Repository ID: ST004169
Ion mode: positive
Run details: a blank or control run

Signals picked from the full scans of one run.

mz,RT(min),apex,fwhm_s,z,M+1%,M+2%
119.060,12.93,1.3e4,22,-,-,-
227.164,12.93,9.6e3,57,-,-,-
86.072,12.93,9.1e3,28,-,-,-
163.123,12.96,1.9e4,151,-,-,-
179.118,12.96,1.1e4,26,-,-,-
124.059,12.96,1.1e4,18,-,-,-
329.004,12.96,9.8e3,31,-,-,-
164.981,12.96,9.2e3,47,-,-,-
102.075,12.96,7.5e3,16,-,-,-
155.107,13.00,4.3e4,356,-,-,-
70.066,13.00,7.7e3,12,-,-,-
202.926,13.00,7.2e3,20,-,-,-
133.097,13.03,1.3e4,41,-,-,-
128.065,13.03,1.1e4,20,-,-,-
201.123,13.03,9.7e3,28,-,-,-
338.341,13.03,8.3e3,12,-,-,-
84.058,13.07,2.5e4,89,-,-,-
251.154,13.07,1.3e4,162,-,-,-
211.133,13.07,9.6e3,22,-,-,-
261.131,13.07,8.4e3,18,-,-,-
99.092,13.10,2.3e4,132,-,-,-
171.101,13.10,1.7e4,62,-,-,-
183.138,13.10,1.2e4,37,-,-,-
199.096,13.10,1.1e4,29,-,-,-
167.101,13.10,1.0e4,57,-,-,-
96.081,13.10,8.1e3,18,-,-,-
118.083,13.13,3.3e4,10,-,-,-
118.082,13.13,2.8e4,41,-,-,-
152.082,13.13,2.8e4,460,-,-,-
215.102,13.13,1.4e4,16,-,-,-
181.097,13.13,1.3e4,103,-,-,-
149.128,13.13,1.2e4,207,-,-,-
139.112,13.13,1.0e4,16,-,-,-
122.547,13.13,8.2e3,35,-,-,-
125.071,13.17,1.2e5,55,1,8,-
199.133,13.17,1.1e4,30,-,-,-
127.061,13.20,1.1e5,16,-,-,-
118.123,13.20,5.5e4,122,-,-,-
215.094,13.20,1.6e4,231,-,-,-
105.043,13.24,9.3e4,43,-,-,-
101.060,13.24,1.5e4,120,-,-,-
296.258,13.24,1.4e4,29,-,-,-
226.180,13.24,1.3e4,38,-,-,-
176.139,13.24,1.1e4,70,-,-,-
205.086,13.24,1.0e4,23,-,-,-
98.097,13.24,1.0e4,19,-,-,-
134.092,13.24,1.0e4,18,-,-,-
171.153,13.24,8.7e3,18,-,-,-
124.112,13.27,3.1e4,81,-,-,-
212.105,13.27,2.2e4,26,-,-,-
166.123,13.27,1.2e4,12,-,-,-
119.118,13.27,1.2e4,184,-,-,-
227.200,13.27,9.0e3,32,-,-,-
208.154,13.27,9.0e3,16,-,-,-
118.091,13.30,2.9e4,12,-,-,-
212.105,13.30,2.3e4,26,-,-,-
250.024,13.30,1.2e4,131,-,-,-
192.102,13.30,9.7e3,18,-,-,-
119.093,13.30,9.0e3,40,-,-,-
135.076,13.34,1.2e5,262,-,-,-
227.211,13.34,1.4e4,75,-,-,-
243.218,13.34,1.2e4,43,-,-,-
206.139,13.34,1.0e4,12,-,-,-
159.157,13.34,1.0e4,22,-,-,-
611.183,13.34,1.0e4,30,-,-,-
100.112,13.37,1.1e5,128,-,-,-
296.045,13.37,1.9e4,85,-,-,-
110.105,13.37,1.1e4,18,-,-,-
149.117,13.37,1.1e4,87,-,-,-
134.118,13.37,9.7e3,16,-,-,-
143.011,13.37,9.6e3,33,-,-,-
269.211,13.37,9.3e3,36,-,-,-
228.159,13.37,7.2e3,18,-,-,-
134.081,13.41,1.6e4,144,-,-,-
213.148,13.41,1.4e4,196,-,-,-
240.143,13.41,1.1e4,30,-,-,-
179.118,13.41,1.1e4,44,-,-,-
225.052,13.41,1.1e4,28,-,-,-
154.097,13.41,1.0e4,44,-,-,-
164.981,13.41,9.8e3,34,-,-,-
203.081,13.41,9.1e3,20,-,-,-
144.982,13.44,1.2e5,30,-,-,-
127.061,13.44,1.1e5,38,-,-,-
120.066,13.44,1.4e4,122,-,-,-
159.121,13.44,1.3e4,85,-,-,-
274.056,13.44,1.3e4,61,-,-,-
94.053,13.44,8.8e3,26,-,-,-
172.129,13.44,8.7e3,12,-,-,-
126.078,13.47,1.6e4,267,-,-,-
210.170,13.47,1.4e4,121,-,-,-
222.149,13.47,1.2e4,67,-,-,-
169.126,13.47,1.0e4,16,-,-,-
272.222,13.47,8.1e3,12,-,-,-
128.954,13.54,8.2e4,172,-,-,-
197.008,13.54,1.0e4,34,-,-,-
236.073,13.54,9.9e3,28,-,-,-
270.148,13.57,1.3e4,66,-,-,-
119.084,13.61,1.6e4,93,-,-,-
122.060,13.61,1.4e4,308,-,-,-
168.113,13.61,1.3e4,71,-,-,-
114.055,13.61,1.2e4,71,-,-,-
139.095,13.61,1.1e4,69,-,-,-
190.144,13.61,9.1e3,26,-,-,-
258.169,13.61,7.7e3,14,-,-,-
100.076,13.64,7.6e4,403,-,-,-
212.084,13.64,2.1e4,44,-,-,-
199.108,13.64,1.1e4,99,-,-,-
139.061,13.67,4.8e4,223,-,-,-
212.105,13.67,2.2e4,18,-,-,-
130.065,13.67,2.2e4,206,-,-,-
98.060,13.67,1.4e4,30,-,-,-
221.126,13.67,1.3e4,12,-,-,-
169.086,13.67,1.2e4,50,-,-,-
388.253,13.67,1.1e4,28,-,-,-
142.061,13.67,1.1e4,38,-,-,-
134.092,13.67,1.0e4,32,-,-,-
266.232,13.67,9.3e3,18,-,-,-
244.154,13.70,1.3e4,36,-,-,-
127.075,13.70,1.1e4,46,-,-,-
196.017,13.74,1.0e4,18,-,-,-
154.061,13.74,6.6e3,18,-,-,-
111.056,13.77,9.0e4,111,-,-,-
118.123,13.77,5.4e4,83,-,-,-
142.117,13.77,2.1e4,107,-,-,-
139.075,13.77,1.7e4,53,-,-,-
242.078,13.77,1.0e4,12,-,-,-
200.013,13.81,9.8e3,10,-,-,-
175.119,13.81,9.8e3,20,-,-,-
119.061,13.84,1.1e4,26,-,-,-
429.278,13.84,1.1e4,18,-,-,-
103.051,13.84,1.1e4,44,-,-,-
197.128,13.84,1.0e4,28,-,-,-
243.218,13.84,1.0e4,22,-,-,-
208.133,13.84,9.9e3,73,-,-,-
123.037,13.84,8.4e3,14,-,-,-
261.159,13.87,1.3e4,18,-,-,-
134.096,13.87,1.2e4,33,-,-,-
229.118,13.87,7.8e3,14,-,-,-
118.092,13.91,2.7e4,28,-,-,-
329.005,13.91,1.0e4,81,-,-,-
238.180,13.91,9.8e3,22,-,-,-
401.247,13.91,9.5e3,42,-,-,-
118.070,13.91,9.2e3,28,-,-,-
304.248,13.91,8.7e3,18,-,-,-
144.982,13.94,1.0e5,109,-,-,-
111.092,13.94,5.8e4,421,-,-,-
215.102,13.94,1.0e4,49,-,-,-
190.144,13.94,9.9e3,16,-,-,-
157.170,13.94,9.6e3,18,-,-,-
133.097,13.94,8.4e3,10,-,-,-
261.130,13.94,8.2e3,14,-,-,-
115.123,13.97,3.5e4,249,-,-,-
244.202,13.97,3.0e4,223,-,-,-
118.083,13.97,2.2e4,17,-,-,-
87.092,13.97,1.5e4,150,-,-,-
159.157,13.97,1.4e4,49,-,-,-
96.081,13.97,1.2e4,18,-,-,-
196.108,13.97,7.7e3,20,-,-,-
123.085,13.97,6.5e3,21,-,-,-
428.275,14.01,3.4e4,202,-,-,-
85.040,14.01,1.0e4,34,-,-,-
98.097,14.01,1.0e4,25,-,-,-
286.237,14.01,9.7e3,24,-,-,-
258.170,14.01,8.3e3,15,-,-,-
256.263,14.01,7.9e3,22,-,-,-
198.112,14.04,1.3e4,214,-,-,-
108.068,14.04,1.3e4,28,-,-,-
127.074,14.04,1.1e4,20,-,-,-
211.133,14.04,1.1e4,20,-,-,-
177.055,14.04,1.1e4,13,-,-,-
111.081,14.04,1.1e4,28,-,-,-
206.102,14.04,1.0e4,10,-,-,-
211.010,14.04,8.9e3,14,-,-,-
266.232,14.04,7.9e3,15,-,-,-
257.153,14.08,1.7e4,20,-,-,-
246.170,14.08,1.1e4,40,-,-,-
226.180,14.08,1.1e4,32,-,-,-
163.087,14.08,8.2e3,17,-,-,-
219.174,14.08,7.9e3,17,-,-,-
208.021,14.11,1.4e4,132,-,-,-
132.081,14.11,1.3e4,69,-,-,-
169.122,14.11,1.2e4,43,-,-,-
192.102,14.11,1.0e4,17,-,-,-
126.074,14.11,9.6e3,26,-,-,-
225.123,14.11,8.4e3,13,-,-,-
227.200,14.15,9.6e3,27,-,-,-
216.123,14.18,1.7e4,67,-,-,-
166.123,14.18,1.3e4,142,-,-,-
244.154,14.18,1.1e4,57,-,-,-
160.133,14.18,1.1e4,96,-,-,-
70.066,14.18,7.9e3,16,-,-,-
191.128,14.18,7.9e3,22,-,-,-
136.062,14.22,7.7e4,407,-,-,-
144.065,14.22,1.6e4,144,-,-,-
171.120,14.22,1.2e4,42,-,-,-
161.092,14.22,1.0e4,17,-,-,-
143.011,14.22,9.7e3,23,-,-,-
147.055,14.22,9.6e3,15,-,-,-
97.065,14.22,9.0e3,14,-,-,-
139.112,14.22,8.6e3,14,-,-,-
227.164,14.22,7.4e3,18,-,-,-
140.071,14.25,1.7e4,320,-,-,-
262.888,14.25,1.5e4,22,-,-,-
167.101,14.25,1.2e4,24,-,-,-
114.055,14.25,1.1e4,22,-,-,-
120.093,14.25,8.5e3,28,-,-,-
140.986,14.25,7.7e3,10,-,-,-
257.932,14.29,8.1e4,20,-,-,-
200.013,14.29,1.1e4,18,-,-,-
198.008,14.29,8.3e3,16,-,-,-
274.959,14.31,2.5e4,14,-,-,-
285.180,14.31,1.6e4,269,-,-,-
149.060,14.31,1.3e4,63,-,-,-
371.028,14.35,1.1e4,30,-,-,-
304.247,14.35,1.0e4,10,-,-,-
258.206,14.35,7.7e3,16,-,-,-
121.101,14.38,1.5e4,184,-,-,-
127.075,14.38,1.2e4,30,-,-,-
213.160,14.41,2.1e4,264,-,-,-
101.060,14.41,1.4e4,76,-,-,-
284.196,14.41,1.3e4,22,-,-,-
154.097,14.41,1.1e4,12,-,-,-
84.058,14.45,2.0e4,61,-,-,-
215.094,14.45,1.9e4,73,-,-,-
103.131,14.45,1.7e4,152,-,-,-
164.971,14.45,1.7e4,107,-,-,-
105.074,14.45,1.6e4,70,-,-,-
238.180,14.45,1.3e4,12,-,-,-
185.165,14.45,1.2e4,20,-,-,-
147.055,14.45,1.1e4,26,-,-,-
143.011,14.45,1.1e4,16,-,-,-
133.101,14.45,8.1e3,18,-,-,-
127.061,14.48,1.1e5,47,-,-,-
111.056,14.48,8.7e4,472,-,-,-
199.108,14.48,1.5e4,22,-,-,-
283.282,14.48,1.0e4,51,-,-,-
118.070,14.48,8.2e3,18,-,-,-
118.065,14.52,2.9e4,300,-,-,-
198.001,14.52,1.3e4,97,-,-,-
179.118,14.52,1.3e4,67,-,-,-
243.218,14.52,1.1e4,34,-,-,-
256.263,14.52,1.1e4,20,-,-,-
114.055,14.52,1.0e4,57,-,-,-
159.102,14.52,8.8e3,14,-,-,-
169.126,14.52,8.7e3,10,-,-,-
173.128,14.52,8.2e3,20,-,-,-
209.153,14.52,7.5e3,16,-,-,-
98.097,14.52,7.2e3,10,-,-,-
84.064,14.55,1.0e5,83,-,-,-
242.078,14.55,1.2e4,14,-,-,-
419.315,14.55,1.0e4,55,-,-,-
214.107,14.55,8.9e3,16,-,-,-
269.211,14.55,8.8e3,53,-,-,-
172.129,14.55,8.5e3,20,-,-,-
118.091,14.59,2.8e4,79,-,-,-
212.105,14.59,2.3e4,26,-,-,-
194.005,14.59,1.8e4,75,-,-,-
249.961,14.59,1.3e4,24,-,-,-
200.013,14.59,1.0e4,10,-,-,-
298.274,14.62,1.1e4,83,-,-,-
172.975,14.62,1.1e4,40,-,-,-
111.117,14.62,1.0e4,49,-,-,-
110.105,14.62,9.8e3,10,-,-,-
211.010,14.62,9.8e3,30,-,-,-
118.083,14.65,3.0e4,24,-,-,-
89.108,14.65,1.8e4,168,-,-,-
183.992,14.65,1.7e4,87,-,-,-
103.051,14.65,1.1e4,38,-,-,-
113.060,14.65,9.9e3,10,-,-,-
194.129,14.65,9.8e3,16,-,-,-
197.154,14.65,8.7e3,16,-,-,-
127.050,14.68,1.6e4,377,-,-,-
224.908,14.68,1.3e4,83,-,-,-
126.077,14.68,1.1e4,63,-,-,-
167.101,14.68,1.0e4,41,-,-,-
101.116,14.68,9.9e3,20,-,-,-
154.049,14.68,7.5e3,14,-,-,-
127.095,14.68,7.5e3,20,-,-,-
196.995,14.72,1.6e4,130,-,-,-
170.997,14.72,1.3e4,40,-,-,-
111.081,14.72,1.2e4,18,-,-,-
150.051,14.72,1.2e4,65,-,-,-
212.128,14.72,1.1e4,22,-,-,-
203.081,14.72,1.1e4,61,-,-,-
108.068,14.72,9.0e3,18,-,-,-
154.061,14.72,7.3e3,16,-,-,-
72.081,14.75,5.0e4,515,-,-,-
97.992,14.75,4.0e4,340,-,-,-
276.195,14.75,3.4e4,512,-,-,-
127.075,14.75,1.0e4,27,-,-,-
163.075,14.75,9.3e3,27,-,-,-
124.041,14.78,2.5e4,79,-,-,-
203.183,14.78,1.9e4,45,-,-,-
155.056,14.78,1.4e4,32,-,-,-
100.051,14.78,1.1e4,42,-,-,-
261.159,14.78,8.6e3,16,-,-,-
128.082,14.82,4.6e4,754,-,-,-
163.033,14.82,1.5e4,235,-,-,-
163.087,14.82,1.1e4,25,-,-,-
238.180,14.82,1.1e4,138,-,-,-
365.206,14.82,1.1e4,14,-,-,-
371.029,14.82,9.2e3,18,-,-,-
274.057,14.82,8.2e3,16,-,-,-
119.093,14.82,7.4e3,41,-,-,-
212.084,14.85,2.2e4,30,-,-,-
155.107,14.89,4.3e4,106,-,-,-
113.091,14.89,3.7e4,512,-,-,-
159.113,14.89,1.4e4,251,-,-,-
98.060,14.89,1.0e4,57,-,-,-
198.124,14.89,9.5e3,25,-,-,-
127.061,14.92,9.1e4,8,-,-,-
118.090,14.92,2.7e4,64,-,-,-
132.081,14.92,1.2e4,71,-,-,-
185.013,14.92,1.0e4,33,-,-,-
261.131,14.92,9.9e3,31,-,-,-
210.930,14.95,2.0e4,103,-,-,-
209.165,14.95,9.6e3,28,-,-,-
255.195,14.95,8.6e3,30,-,-,-
197.128,14.95,8.1e3,12,-,-,-
185.165,14.99,1.1e4,61,-,-,-
253.179,15.02,1.2e4,44,-,-,-
176.139,15.02,1.0e4,15,-,-,-
173.092,15.02,9.8e3,25,-,-,-
123.055,15.06,1.2e5,25,-,-,-
257.149,15.06,1.6e4,68,-,-,-
227.211,15.06,1.5e4,55,-,-,-
143.011,15.06,9.3e3,19,-,-,-
114.128,15.06,7.7e3,16,-,-,-
212.105,15.09,2.3e4,47,-,-,-
160.133,15.09,1.4e4,301,-,-,-
156.040,15.09,1.2e4,34,-,-,-
226.180,15.09,1.1e4,51,-,-,-
117.070,15.09,1.0e4,31,-,-,-
133.097,15.13,1.1e4,49,-,-,-
76.076,15.16,8.7e4,571,-,-,-
271.143,15.16,1.3e4,132,-,-,-
211.133,15.16,9.2e3,12,-,-,-
164.070,15.16,8.6e3,16,-,-,-
209.128,15.16,7.7e3,10,-,-,-
118.082,15.19,2.9e4,67,-,-,-
169.126,15.19,8.6e3,18,-,-,-
251.154,15.23,1.4e4,100,-,-,-
142.061,15.23,1.3e4,16,-,-,-
111.017,15.23,1.1e4,22,-,-,-
401.247,15.23,7.9e3,14,-,-,-
127.061,15.26,9.5e4,22,-,-,-
222.950,15.26,1.7e4,160,-,-,-
202.963,15.26,1.4e4,134,-,-,-
198.001,15.26,1.3e4,34,-,-,-
388.253,15.26,1.2e4,20,-,-,-
232.154,15.26,9.5e3,16,-,-,-
194.129,15.26,7.1e3,20,-,-,-
169.002,15.30,2.6e4,228,-,-,-
124.041,15.30,2.2e4,57,-,-,-
159.121,15.30,8.7e3,32,-,-,-
169.122,15.30,8.0e3,18,-,-,-
98.097,15.33,1.1e4,20,-,-,-
154.049,15.33,1.1e4,20,-,-,-
124.059,15.33,9.6e3,32,-,-,-
272.185,15.33,8.0e3,12,-,-,-
212.128,15.36,1.1e4,22,-,-,-
200.013,15.36,9.4e3,34,-,-,-
170.997,15.39,9.5e3,18,-,-,-
296.926,15.39,8.7e3,22,-,-,-
134.118,15.39,8.6e3,28,-,-,-
199.133,15.42,1.1e4,82,-,-,-
209.153,15.42,7.6e3,18,-,-,-
127.061,15.46,8.6e4,10,-,-,-
136.950,15.46,1.6e4,239,-,-,-
227.127,15.46,9.9e3,16,-,-,-
105.074,15.46,8.8e3,20,-,-,-
218.949,15.46,8.4e3,24,-,-,-
84.064,15.49,8.4e4,13,-,-,-
256.059,15.49,2.5e4,220,-,-,-
266.232,15.49,1.2e4,113,-,-,-
161.999,15.49,1.1e4,48,-,-,-
160.901,15.49,1.0e4,15,-,-,-
181.048,15.49,9.1e3,20,-,-,-
100.112,15.53,1.1e5,85,-,-,-
144.927,15.53,1.0e5,117,-,-,-
208.934,15.53,3.9e4,197,-,-,-
184.920,15.53,2.4e4,68,-,-,-
118.083,15.53,2.3e4,26,-,-,-
199.108,15.53,1.1e4,86,-,-,-
134.096,15.53,1.1e4,111,-,-,-
164.930,15.56,2.4e4,76,-,-,-
268.893,15.56,1.4e4,74,-,-,-
271.143,15.56,1.3e4,15,-,-,-
210.170,15.56,1.3e4,53,-,-,-
226.904,15.56,1.2e4,42,-,-,-
362.022,15.56,1.1e4,21,-,-,-
211.010,15.56,1.0e4,19,-,-,-
211.133,15.56,9.3e3,13,-,-,-
127.061,15.60,9.2e4,19,-,-,-
123.081,15.60,3.2e4,130,-,-,-
201.123,15.60,8.4e3,12,-,-,-
300.264,15.60,7.7e3,19,-,-,-
212.105,15.63,1.9e4,23,-,-,-
249.961,15.63,1.6e4,95,-,-,-
190.144,15.63,9.3e3,10,-,-,-
